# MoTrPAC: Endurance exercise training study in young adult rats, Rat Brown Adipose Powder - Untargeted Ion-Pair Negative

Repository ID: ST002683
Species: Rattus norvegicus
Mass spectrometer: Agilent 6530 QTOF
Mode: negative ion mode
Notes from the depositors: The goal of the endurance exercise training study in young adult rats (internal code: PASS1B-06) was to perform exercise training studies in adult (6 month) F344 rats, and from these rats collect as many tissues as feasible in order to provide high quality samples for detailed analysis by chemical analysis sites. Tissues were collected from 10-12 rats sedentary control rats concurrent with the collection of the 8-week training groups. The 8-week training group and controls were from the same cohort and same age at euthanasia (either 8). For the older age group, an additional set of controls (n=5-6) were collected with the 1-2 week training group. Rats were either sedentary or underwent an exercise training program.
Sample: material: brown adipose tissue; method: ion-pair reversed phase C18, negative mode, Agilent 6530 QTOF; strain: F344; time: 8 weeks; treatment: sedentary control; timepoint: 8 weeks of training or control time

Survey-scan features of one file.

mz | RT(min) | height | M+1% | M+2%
649.022 | 13.60 | 4.4e3 | 62 | -
617.087 | 13.60 | 4.1e3 | - | -
766.054 | 13.60 | 3.3e3 | - | -
620.034 | 13.60 | 3.0e3 | - | -
746.040 | 13.60 | 3.0e3 | - | -
762.054 | 13.60 | 2.8e3 | - | -
753.043 | 13.62 | 4.9e3 | - | -
609.021 | 13.62 | 4.7e3 | - | -
774.052 | 13.62 | 3.1e3 | - | -
704.049 | 13.62 | 2.9e3 | - | -
693.035 | 13.63 | 6.3e3 | - | -
747.042 | 13.63 | 5.2e3 | 58 | 83
743.041 | 13.63 | 5.1e3 | 54 | -
717.034 | 13.63 | 5.0e3 | - | -
667.026 | 13.63 | 4.2e3 | - | -
641.026 | 13.63 | 4.1e3 | - | -
589.024 | 13.63 | 3.9e3 | 55 | -
710.042 | 13.63 | 3.6e3 | - | -
519.011 | 13.63 | 3.6e3 | - | -
714.042 | 13.63 | 3.3e3 | - | -
728.041 | 13.63 | 3.3e3 | - | -
740.047 | 13.63 | 3.2e3 | - | -
662.041 | 13.63 | 3.2e3 | - | -
834.057 | 13.63 | 3.0e3 | - | -
664.355 | 13.63 | 2.9e3 | - | -
734.046 | 13.63 | 2.9e3 | - | -
752.048 | 13.63 | 2.8e3 | - | -
770.057 | 13.63 | 2.6e3 | - | -
448.174 | 13.65 | 1.4e4 | - | -
605.016 | 13.65 | 5.3e3 | - | -
759.040 | 13.65 | 5.3e3 | - | -
687.034 | 13.65 | 5.0e3 | - | -
868.065 | 13.65 | 4.5e3 | - | -
445.200 | 13.65 | 4.4e3 | - | -
569.014 | 13.65 | 4.1e3 | - | -
798.051 | 13.65 | 3.5e3 | - | -
696.039 | 13.65 | 3.3e3 | - | -
829.057 | 13.65 | 3.2e3 | - | -
730.044 | 13.65 | 3.0e3 | - | -
706.045 | 13.65 | 2.9e3 | - | -
756.052 | 13.65 | 2.6e3 | - | -
810.057 | 13.65 | 2.5e3 | - | -
1081.718 | 13.67 | 7.6e3 | - | -
653.024 | 13.67 | 3.8e3 | - | -
708.042 | 13.67 | 3.6e3 | - | -
813.049 | 13.67 | 3.5e3 | 61 | -
682.031 | 13.67 | 3.4e3 | - | -
553.010 | 13.67 | 3.2e3 | - | -
616.029 | 13.67 | 3.2e3 | - | -
738.044 | 13.67 | 3.1e3 | - | -
430.291 | 13.67 | 3.0e3 | - | -
718.047 | 13.67 | 2.9e3 | - | -
758.042 | 13.67 | 2.7e3 | - | -
780.053 | 13.67 | 2.7e3 | - | -
594.023 | 13.67 | 2.7e3 | - | -
401.899 | 13.68 | 1.1e4 | - | -
362.159 | 13.68 | 7.8e3 | - | -
683.036 | 13.68 | 5.8e3 | - | -
669.033 | 13.68 | 5.6e3 | - | -
591.019 | 13.68 | 4.4e3 | - | -
359.185 | 13.68 | 4.0e3 | - | -
674.034 | 13.68 | 3.3e3 | - | -
557.012 | 13.68 | 3.1e3 | - | -
742.047 | 13.68 | 3.1e3 | - | -
563.013 | 13.68 | 2.8e3 | - | -
754.050 | 13.68 | 2.7e3 | - | -
642.038 | 13.68 | 2.5e3 | - | -
1166.695 | 13.70 | 5.9e3 | - | -
62.277 | 13.70 | 4.1e3 | - | -
63.076 | 13.70 | 3.9e3 | - | -
760.047 | 13.70 | 3.4e3 | - | -
720.044 | 13.70 | 3.2e3 | - | -
724.039 | 13.70 | 2.9e3 | - | -
700.044 | 13.70 | 2.8e3 | - | -
742.053 | 13.70 | 2.8e3 | - | -
843.058 | 13.70 | 2.6e3 | - | -
826.039 | 13.70 | 2.6e3 | - | -
62.237 | 13.72 | 5.5e3 | - | -
633.018 | 13.72 | 3.9e3 | - | -
63.036 | 13.72 | 3.5e3 | - | -
589.015 | 13.72 | 3.3e3 | - | -
736.044 | 13.72 | 2.8e3 | - | -
62.317 | 13.72 | 2.7e3 | - | -
800.052 | 13.72 | 2.5e3 | - | -
62.197 | 13.73 | 5.2e3 | - | -
689.029 | 13.73 | 3.8e3 | - | -
616.023 | 13.73 | 2.7e3 | - | -
824.058 | 13.73 | 2.6e3 | - | -
808.053 | 13.73 | 2.6e3 | - | -
519.005 | 13.73 | 2.5e3 | - | -
537.342 | 13.75 | 1.0e4 | 37 | -
62.995 | 13.75 | 3.7e3 | - | -
635.016 | 13.75 | 3.7e3 | - | -
790.051 | 13.75 | 3.1e3 | - | -
531.006 | 13.75 | 2.5e3 | - | -
486.876 | 13.77 | 1.2e4 | - | -
141.017 | 13.77 | 3.6e3 | - | -
774.054 | 13.77 | 2.9e3 | - | -
644.026 | 13.77 | 2.9e3 | - | -
772.053 | 13.77 | 2.8e3 | - | -
802.048 | 13.77 | 2.7e3 | - | -
549.009 | 13.77 | 2.5e3 | - | -
672.032 | 13.77 | 2.5e3 | - | -
1019.703 | 13.78 | 1.4e4 | 63 | -
838.542 | 13.78 | 8.2e3 | 63 | -
515.315 | 13.78 | 5.6e3 | - | -
525.342 | 13.78 | 5.2e3 | - | -
796.495 | 13.78 | 4.5e3 | 54 | -
621.362 | 13.78 | 4.0e3 | - | -
712.411 | 13.78 | 3.3e3 | - | -
445.303 | 13.78 | 2.9e3 | - | -
782.479 | 13.80 | 4.4e3 | - | -
722.046 | 13.80 | 3.0e3 | - | -
712.034 | 13.80 | 2.9e3 | - | -
664.028 | 13.80 | 2.6e3 | - | -
323.186 | 13.82 | 3.6e3 | - | -
723.032 | 13.82 | 3.1e3 | - | -
639.022 | 13.82 | 2.7e3 | - | -
1123.002 | 13.83 | 3.4e3 | - | -
583.009 | 13.83 | 3.0e3 | 52 | -
964.267 | 13.83 | 2.9e3 | - | -
741.809 | 13.85 | 1.3e4 | - | -
231.943 | 13.85 | 5.9e3 | - | -
583.266 | 13.85 | 4.4e3 | - | -
496.304 | 13.87 | 6.3e3 | 33 | -
683.026 | 13.87 | 3.0e3 | - | -
742.041 | 13.87 | 2.8e3 | - | -
594.999 | 13.87 | 2.6e3 | - | -
287.121 | 13.88 | 1.1e4 | - | -
514.360 | 13.88 | 4.0e3 | - | -
745.031 | 13.88 | 3.0e3 | - | -
473.223 | 13.88 | 3.0e3 | - | -
806.051 | 13.88 | 2.5e3 | - | -
571.853 | 13.90 | 1.4e4 | - | -
826.786 | 13.90 | 1.1e4 | - | -
407.280 | 13.90 | 3.6e3 | - | -
389.309 | 13.90 | 3.6e3 | - | -
1081.718 | 13.92 | 8.0e3 | - | -
426.261 | 13.92 | 4.1e3 | - | -
1099.060 | 13.92 | 2.6e3 | - | -
115.921 | 13.93 | 2.6e3 | - | -
572.311 | 13.93 | 2.5e3 | - | -
499.289 | 13.95 | 3.9e3 | - | -
660.193 | 13.95 | 3.3e3 | - | -
1039.036 | 13.95 | 2.6e3 | - | -
411.250 | 13.97 | 1.1e4 | - | -
996.740 | 13.97 | 9.9e3 | - | -
468.258 | 13.97 | 8.7e3 | - | -
472.257 | 13.97 | 3.5e3 | - | -
280.159 | 13.97 | 3.2e3 | - | -
484.277 | 13.97 | 3.1e3 | - | -
1105.051 | 13.97 | 2.9e3 | - | -
1145.055 | 13.97 | 2.8e3 | - | -
1175.061 | 13.97 | 2.6e3 | - | -
911.763 | 14.00 | 1.1e4 | - | -
953.042 | 14.00 | 5.2e3 | - | -
1038.021 | 14.00 | 4.2e3 | - | -
1075.045 | 14.00 | 2.9e3 | - | -
1177.060 | 14.00 | 2.7e3 | - | -
1161.054 | 14.00 | 2.7e3 | - | -
1073.050 | 14.00 | 2.7e3 | - | -
1095.051 | 14.00 | 2.6e3 | - | -
1173.062 | 14.00 | 2.5e3 | - | -
1157.059 | 14.00 | 2.5e3 | 62 | -
656.802 | 14.03 | 1.4e4 | - | -
402.280 | 14.03 | 2.7e3 | - | -
1057.010 | 14.03 | 2.7e3 | - | -
995.002 | 14.03 | 2.5e3 | - | -
1122.981 | 14.05 | 4.0e3 | - | -
1117.008 | 14.05 | 3.2e3 | - | -
1155.009 | 14.05 | 3.2e3 | - | -
996.700 | 14.07 | 1.0e4 | - | -
316.908 | 14.07 | 6.1e3 | - | -
280.147 | 14.07 | 3.3e3 | - | -
1197.012 | 14.07 | 2.9e3 | - | -
1065.002 | 14.07 | 2.9e3 | - | -
952.997 | 14.08 | 5.3e3 | - | -
401.882 | 14.10 | 1.1e4 | - | -
1081.669 | 14.10 | 1.1e4 | 11 | 10
467.264 | 14.10 | 3.5e3 | - | -
1179.006 | 14.10 | 3.2e3 | - | -
1001.003 | 14.10 | 2.5e3 | - | -
911.721 | 14.12 | 1.2e4 | - | -
868.023 | 14.12 | 4.9e3 | - | -
1160.999 | 14.12 | 3.9e3 | - | -
1195.002 | 14.12 | 3.7e3 | - | -
1060.996 | 14.12 | 3.2e3 | - | -
512.273 | 14.12 | 3.2e3 | - | -
1094.997 | 14.12 | 3.0e3 | - | -
1040.995 | 14.12 | 2.9e3 | - | -
1008.992 | 14.12 | 2.7e3 | - | -
1191.001 | 14.13 | 3.8e3 | - | -
1163.000 | 14.13 | 3.5e3 | - | -
472.240 | 14.13 | 3.3e3 | - | -
1048.990 | 14.13 | 3.1e3 | - | -
1116.014 | 14.13 | 3.0e3 | - | -
1036.994 | 14.13 | 2.9e3 | - | -
449.312 | 14.13 | 2.8e3 | - | -
401.881 | 14.15 | 1.2e4 | - | -
1193.001 | 14.15 | 4.1e3 | - | -
